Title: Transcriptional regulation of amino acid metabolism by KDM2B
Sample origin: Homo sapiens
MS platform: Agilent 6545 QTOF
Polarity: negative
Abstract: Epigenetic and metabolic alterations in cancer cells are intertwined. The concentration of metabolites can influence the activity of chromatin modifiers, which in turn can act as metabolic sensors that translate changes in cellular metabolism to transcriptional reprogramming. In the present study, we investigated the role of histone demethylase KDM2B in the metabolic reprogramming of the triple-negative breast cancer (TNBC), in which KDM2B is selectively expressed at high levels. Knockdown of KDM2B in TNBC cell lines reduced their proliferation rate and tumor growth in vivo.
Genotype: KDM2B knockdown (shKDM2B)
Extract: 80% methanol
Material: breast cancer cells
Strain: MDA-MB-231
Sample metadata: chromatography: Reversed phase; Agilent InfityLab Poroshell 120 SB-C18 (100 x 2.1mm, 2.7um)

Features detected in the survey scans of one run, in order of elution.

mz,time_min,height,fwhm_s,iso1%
361.1070,2.50,1.5e5,5,14
147.0096,2.50,1.4e5,5,-
290.9293,2.50,1.3e5,6,8
158.0132,2.50,1.2e5,115,-
689.9970,2.50,1.1e5,6,28
491.1932,2.50,1.0e5,4,21
295.0426,2.50,9.6e4,5,10
219.0269,2.50,9.1e4,5,-
217.0344,2.50,7.0e4,5,-
172.0607,2.50,6.7e4,4,-
360.0996,2.50,6.5e4,5,-
160.0970,2.50,6.5e4,3,-
203.0337,2.50,5.4e4,5,-
267.9856,2.50,4.9e4,6,-
202.0375,2.50,4.5e4,4,-
234.0789,2.50,4.4e4,3,-
120.0144,2.50,4.2e4,5,-
396.0755,2.50,4.1e4,6,14
254.9519,2.50,3.8e4,6,-
305.0202,2.50,3.7e4,5,-
365.1028,2.50,3.6e4,5,25
255.9599,2.50,3.6e4,6,-
353.0781,2.50,3.5e4,6,-
576.2830,2.50,3.5e4,2,24
228.0637,2.50,3.5e4,32,-
283.1645,2.50,3.4e4,5,-
294.9233,2.50,3.4e4,6,-
161.0252,2.51,1.9e5,2,-
260.0456,2.51,7.0e4,6,-
284.0254,2.51,7.0e4,7,-
173.0448,2.51,6.4e4,5,-
433.1944,2.51,3.3e4,5,19
174.0445,2.53,9.5e4,55,-
200.0557,2.53,9.2e4,4,-
199.0717,2.53,7.7e4,4,-
207.0314,2.54,1.1e5,56,-
275.0100,2.54,9.0e4,8,-
278.0176,2.54,4.6e4,8,-
453.0763,2.55,9.2e4,4,15
321.0152,2.55,8.8e4,8,-
133.0301,2.55,7.3e4,5,-
190.0712,2.57,2.9e5,4,-
132.9450,2.59,7.8e4,8,-
219.0316,2.59,3.2e4,15,-
102.9554,2.60,1.8e5,8,-
464.0991,2.60,1.3e5,5,16
164.9264,2.61,8.0e4,9,-
237.0879,2.61,4.3e4,3,-
305.0454,2.62,1.4e5,6,-
604.9054,2.62,8.5e4,75,29
193.8147,2.63,9.2e4,73,-
252.0880,2.63,4.6e4,4,-
133.0494,2.64,2.2e5,4,-
173.0059,2.64,6.3e4,10,-
198.8076,2.64,4.3e4,25,-
227.8940,2.65,3.8e4,15,-
332.1470,2.66,3.3e4,5,22
277.0869,2.67,9.4e4,4,10
209.8333,2.67,8.6e4,72,-
178.9996,2.68,1.2e5,110,-
364.1192,2.68,9.1e4,4,14
207.8361,2.69,2.8e5,7,-
201.8015,2.69,2.0e5,73,-
273.0733,2.69,8.5e4,4,17
227.0673,2.69,4.4e4,3,-
360.1278,2.70,3.3e4,7,-
188.0244,2.71,3.3e4,41,-
337.0451,2.72,1.6e5,4,-
286.0507,2.72,1.3e5,4,-
317.0989,2.72,3.6e4,4,14
400.0805,2.73,1.4e5,4,16
259.1302,2.75,2.3e5,4,13
482.1457,2.75,3.3e4,6,24
464.0991,2.76,1.3e5,5,18
161.0252,2.77,1.2e5,3,-
479.0923,2.77,3.3e4,5,-
164.9264,2.79,7.4e4,5,-
235.0724,2.80,5.5e4,4,-
261.8911,2.81,6.1e4,6,-
228.8806,2.81,5.4e4,5,-
295.8709,2.81,4.0e4,7,27
359.1575,2.81,3.4e4,4,-
129.0546,2.82,1.4e5,37,-
281.9504,2.82,1.3e5,6,6
226.8841,2.82,9.3e4,4,-
271.9216,2.82,6.5e4,6,-
259.8938,2.82,6.3e4,7,-
327.9739,2.82,3.6e4,4,-
251.8632,2.82,3.2e4,9,-
102.0182,2.83,3.1e5,6,-
165.0205,2.83,7.1e4,3,-
163.0048,2.83,5.1e4,10,-
201.1238,2.85,1.6e5,4,-
328.1175,2.85,1.2e5,8,-
330.1139,2.85,3.8e4,7,-
219.0770,2.86,2.8e5,4,12
202.1078,2.86,1.0e5,9,-
322.0538,2.89,9.7e4,4,10
164.9264,2.90,8.7e4,3,-
286.8878,2.92,6.9e4,5,-
324.8616,2.92,5.9e4,4,-
322.8653,2.92,5.9e4,4,-
288.8848,2.92,4.4e4,5,-
247.0391,2.93,1.6e5,5,-
213.8885,2.94,5.2e4,72,-
335.0611,2.96,2.9e5,4,13
313.0791,2.96,2.0e5,4,12
343.0895,2.96,1.7e5,4,14
302.0659,2.96,1.7e5,4,-
365.0501,2.96,1.5e5,4,14
411.9956,2.96,1.0e5,4,-
325.0319,2.96,1.0e5,4,-
571.1313,2.96,1.0e5,3,19
413.0038,2.96,9.0e4,4,13
330.0698,2.96,7.7e4,4,8
534.1698,2.96,4.8e4,3,-
557.1368,2.96,4.7e4,3,-
397.0319,2.96,4.0e4,4,-
327.0294,2.96,3.4e4,4,-
298.0698,2.96,3.3e4,5,-
328.0898,2.97,1.4e5,4,14
550.1650,2.97,5.5e4,3,20
586.1426,2.97,3.6e4,3,-
129.0181,2.98,2.9e5,5,-
360.0722,2.98,1.8e5,4,10
318.0609,2.98,1.8e5,4,9
350.0717,2.98,3.5e4,4,-
85.0281,3.00,3.4e4,12,-
376.0667,3.00,3.3e4,4,-
335.0677,3.00,7.6e4,3,9
125.8718,3.00,4.3e4,72,-
664.1192,3.01,7.3e4,5,29
136.9086,3.01,6.1e4,74,-
180.8987,3.02,1.4e5,73,-
203.9358,3.02,7.3e4,74,-
217.8649,3.02,7.2e4,73,-
123.9453,3.02,5.0e4,78,-
182.8958,3.02,5.0e4,74,-
146.9377,3.03,2.6e5,73,-
187.1080,3.03,4.5e4,4,-
102.9554,3.04,1.2e5,76,-
215.8678,3.04,1.2e5,73,-
160.0605,3.04,5.6e4,3,-
245.1142,3.04,4.8e4,4,11
316.8989,3.04,3.3e4,4,-
205.8391,3.06,2.8e5,72,-
174.0085,3.06,6.4e4,9,-
219.9307,3.07,5.2e4,51,-
116.0339,3.08,9.7e4,78,-
360.0873,3.09,1.1e5,4,20
182.0449,3.10,4.0e4,4,-
237.1008,3.11,4.9e4,3,-
222.0433,3.11,3.7e4,6,-
251.1039,3.13,4.9e4,4,-
218.0485,3.18,3.4e4,6,-
332.1470,3.18,3.3e4,4,-
127.0388,3.18,4.0e4,5,-
142.0497,3.21,1.7e5,5,-
467.0912,3.21,7.4e4,4,16
174.0445,3.22,6.8e4,12,-
159.8590,3.22,3.5e4,72,-
328.0457,3.23,1.1e5,4,8
130.0497,3.23,6.7e4,18,-
308.1258,3.24,1.2e5,4,14
202.0716,3.24,7.2e4,4,-
187.1080,3.26,2.0e5,4,-
497.1032,3.26,6.3e4,4,21
200.0557,3.26,4.7e4,4,-
452.1674,3.26,3.4e4,4,19
476.5588,3.27,3.6e4,4,35
326.1364,3.29,3.6e4,25,21
366.1308,3.29,3.5e4,4,-
406.1740,3.30,3.5e4,4,21
216.0874,3.32,1.6e5,4,-
251.1039,3.34,1.3e5,4,-
190.0012,3.36,6.9e4,62,-
180.0657,3.37,5.3e4,5,-
202.1078,3.37,4.4e4,4,-
178.0239,3.37,3.5e4,6,-
222.0404,3.38,1.1e5,4,-
231.0442,3.40,3.3e4,4,-
295.0941,3.41,1.4e5,4,17
215.1395,3.41,1.2e5,4,-
309.1094,3.43,1.0e5,4,17
183.0267,3.46,4.6e4,5,-
219.9306,3.47,4.6e4,20,-
271.0477,3.50,5.9e4,139,-
157.8620,3.50,5.1e4,72,-
360.4128,3.51,4.0e4,54,-
225.8970,3.52,1.3e5,57,-
365.1359,3.52,5.2e4,4,-
211.8734,3.52,4.8e4,75,-
349.0272,3.52,4.4e4,12,-
292.1309,3.53,1.7e5,4,16
625.1604,3.53,3.9e4,4,31
265.8588,3.54,5.7e4,49,-
198.9359,3.55,1.9e5,74,-
571.1313,3.55,1.3e5,3,21
103.9189,3.55,4.3e4,87,-
207.9306,3.56,3.1e5,66,-
192.9283,3.57,8.0e4,70,-
103.0386,3.57,7.6e4,4,-
227.8940,3.57,4.0e4,56,-
116.0339,3.59,9.6e4,89,-
265.1194,3.60,5.7e4,4,18
283.0686,3.61,8.4e4,4,15
174.0085,3.61,6.8e4,118,-
342.0355,3.61,3.6e4,3,11
306.0587,3.62,2.1e5,4,12
330.1309,3.62,4.6e4,4,9
279.0983,3.63,1.8e5,4,14
360.1419,3.66,9.7e4,4,19
231.0443,3.66,5.1e4,4,13
277.0865,3.67,7.8e4,4,14
233.9307,3.67,4.3e4,72,-
220.8549,3.68,4.7e4,48,-
287.0340,3.68,4.4e4,5,-
190.0172,3.69,1.3e5,3,-
417.1090,3.69,6.4e4,3,11
438.1518,3.69,3.9e4,4,20
164.0241,3.69,3.7e4,30,-
187.8719,3.71,3.5e4,48,-
283.0687,3.72,5.4e4,3,-
221.8511,3.72,1.9e5,49,-
223.8484,3.72,1.8e5,55,11
229.8817,3.72,1.1e5,47,-
179.8408,3.72,7.6e4,72,-
267.8560,3.72,5.7e4,48,19
222.8519,3.72,5.5e4,48,-
185.8742,3.72,5.2e4,49,-
228.8851,3.72,5.1e4,47,-
202.1078,3.72,4.4e4,4,-
230.8826,3.72,4.3e4,47,-
140.9926,3.72,3.9e4,31,-
165.0205,3.73,1.5e5,50,-
177.8438,3.73,8.8e4,48,-
209.0036,3.74,3.5e4,63,-
376.1185,3.74,7.5e4,4,16
358.1262,3.74,6.3e4,4,14
233.0964,3.75,6.6e4,3,-
196.0345,3.77,4.1e4,47,-
245.1142,3.78,1.9e5,4,8
127.0001,3.78,3.6e4,8,-
378.0982,3.79,1.2e5,4,16
193.0156,3.79,7.5e4,9,-
312.0027,3.79,6.3e4,6,-
360.0868,3.79,5.4e4,4,14
324.9137,3.79,5.4e4,8,11
310.0020,3.80,2.9e5,7,-
100.0075,3.80,1.2e5,177,-
351.0053,3.80,4.7e4,6,19
374.1574,3.80,4.4e4,4,23
421.0468,3.80,3.7e4,5,27
429.0765,3.81,1.9e5,4,28
474.0737,3.81,1.9e5,4,26
262.0379,3.81,1.5e5,7,-
593.1482,3.81,1.2e5,3,33
329.1510,3.81,1.0e5,4,23
203.0337,3.81,6.8e4,7,-
222.0300,3.81,6.5e4,3,-
209.0278,3.81,6.4e4,10,-
419.0471,3.81,6.3e4,4,-
428.0680,3.81,6.0e4,5,-
200.0477,3.81,5.9e4,4,-
712.2199,3.81,5.5e4,3,57
235.0223,3.81,5.4e4,5,-
216.0380,3.81,5.2e4,5,-
202.0375,3.81,4.8e4,7,-
583.1173,3.81,4.7e4,3,30
212.0923,3.81,4.5e4,4,-
289.9448,3.81,4.2e4,6,-
149.0060,3.81,3.9e4,9,-
464.0446,3.81,3.4e4,4,21
166.0135,3.81,3.4e4,226,-
437.0838,3.81,3.3e4,4,32
219.0269,3.82,3.2e5,4,12
217.0345,3.82,2.0e5,5,-
161.0253,3.82,1.7e5,102,-
294.0298,3.82,1.7e5,5,12
214.0718,3.82,1.5e5,4,-
144.0338,3.82,1.2e5,121,-
180.0657,3.82,1.2e5,4,-
210.0765,3.82,1.2e5,5,10
263.0343,3.82,1.1e5,7,30
261.0420,3.82,9.5e4,6,-
299.9733,3.82,7.6e4,7,-
723.9783,3.82,7.2e4,5,26
318.0097,3.82,7.0e4,6,14
189.0201,3.82,6.7e4,12,-
234.0256,3.82,5.8e4,5,-
351.1335,3.82,5.6e4,4,20
413.1042,3.82,5.4e4,4,21
135.0094,3.82,5.4e4,192,-
259.0486,3.82,5.4e4,41,-
188.0214,3.82,4.9e4,6,-
548.1490,3.82,3.9e4,3,30
252.0530,3.82,3.5e4,46,-
248.0329,3.82,3.3e4,3,-
308.9947,3.84,1.3e5,7,-
302.1354,3.84,6.3e4,4,-
160.0289,3.84,4.0e4,86,-
291.1024,3.84,3.4e4,4,-
311.0061,3.84,3.4e4,7,-
355.0001,3.85,1.4e5,7,-
244.1299,3.85,3.9e4,5,-
326.9102,3.86,5.4e4,7,-
328.1161,3.86,3.3e4,5,-
489.1295,3.88,1.3e5,4,22
178.0239,3.89,4.1e4,92,-
235.0726,3.91,2.8e5,4,12
201.1237,3.91,3.2e4,2,-
265.8588,3.95,5.5e4,37,-
157.8620,3.97,4.4e4,38,-
103.0386,3.97,7.6e4,14,-
247.1119,3.98,8.4e4,4,-
192.9283,3.99,7.9e4,9,-
219.9306,3.99,4.0e4,39,-
209.8333,4.00,5.3e4,38,-
205.8391,4.01,1.8e5,38,-
215.8678,4.01,8.9e4,38,-
217.8650,4.01,5.4e4,37,-
220.8550,4.01,4.7e4,36,-
213.8886,4.01,4.0e4,36,-
182.8958,4.03,3.8e4,68,-
241.0828,4.04,1.0e5,4,12
277.0597,4.04,7.7e4,4,-
293.1149,4.10,1.4e5,4,15
360.4129,4.10,4.0e4,70,-
216.9807,4.11,1.4e5,4,-
374.1578,4.11,7.5e4,4,17
541.1612,4.11,5.8e4,4,-
306.0764,4.11,4.0e4,4,-
170.8698,4.11,3.3e4,15,-
143.0701,4.12,1.8e5,5,-
187.0606,4.12,6.0e4,16,-
236.0929,4.12,5.9e4,8,-
173.0448,4.13,3.1e5,5,-
279.1349,4.13,1.7e5,4,15
362.1012,4.13,7.1e4,8,22
259.1302,4.14,9.9e4,3,-
188.0920,4.16,4.2e4,3,-
276.1455,4.17,1.3e5,4,14
230.0125,4.17,1.1e5,4,-
191.0362,4.17,3.3e4,6,-
437.1683,4.19,7.0e4,4,20
309.1094,4.19,6.1e4,4,19
209.0040,4.19,4.1e4,5,-
258.1459,4.21,1.9e5,4,12
180.0330,4.21,9.1e4,4,-
207.9306,4.23,3.0e5,194,-
192.9283,4.23,8.3e4,9,-
346.1628,4.23,4.6e4,3,13
245.1142,4.24,2.0e5,4,10
225.0877,4.24,1.0e5,4,11
209.0277,4.24,4.0e4,4,-
447.2109,4.25,4.0e4,4,16
225.8970,4.26,1.2e5,159,-
279.1350,4.26,3.7e4,4,-
288.0620,4.26,3.5e4,25,-
312.0949,4.27,5.9e4,6,-
125.8718,4.27,3.4e4,38,-
249.0631,4.29,9.1e4,4,-
102.9554,4.29,7.0e4,3,-
158.0812,4.29,5.4e4,2,-
187.8717,4.30,3.7e4,36,-
237.1009,4.30,6.9e4,4,-
158.0135,4.34,4.9e4,41,-
187.1080,4.37,2.2e5,4,-
352.0651,4.37,6.1e4,4,18
481.1081,4.37,5.9e4,4,18
233.9306,4.37,4.8e4,42,-
221.0929,4.38,7.0e4,4,-
196.0345,4.38,4.4e4,150,-
194.0349,4.39,2.4e5,222,-
198.9359,4.39,2.0e5,307,-
236.0594,4.39,1.5e5,4,-
258.1459,4.39,1.1e5,4,-
117.0179,4.39,1.0e5,33,-
267.8560,4.39,5.9e4,37,19
316.1514,4.39,3.9e4,3,14
203.0336,4.39,3.7e4,26,-
432.1083,4.40,7.7e4,4,26
102.9554,4.40,7.3e4,6,-
221.8512,4.43,2.0e5,35,25
185.8742,4.43,6.3e4,36,-
230.8826,4.43,5.1e4,36,-
259.0485,4.43,4.8e4,16,-
318.1094,4.43,3.5e4,4,24
177.8438,4.44,8.9e4,37,-
192.9283,4.44,8.7e4,11,-
228.8852,4.44,6.4e4,37,-
229.8818,4.45,1.3e5,36,-
188.9323,4.45,3.9e4,55,-
179.8408,4.45,8.4e4,37,-
163.0411,4.49,1.1e5,206,-
164.0241,4.50,5.3e4,115,-
447.2102,4.50,4.1e4,4,-
478.2410,4.51,9.2e4,3,29
526.1036,4.51,3.7e4,3,45
332.0969,4.52,3.2e5,3,12
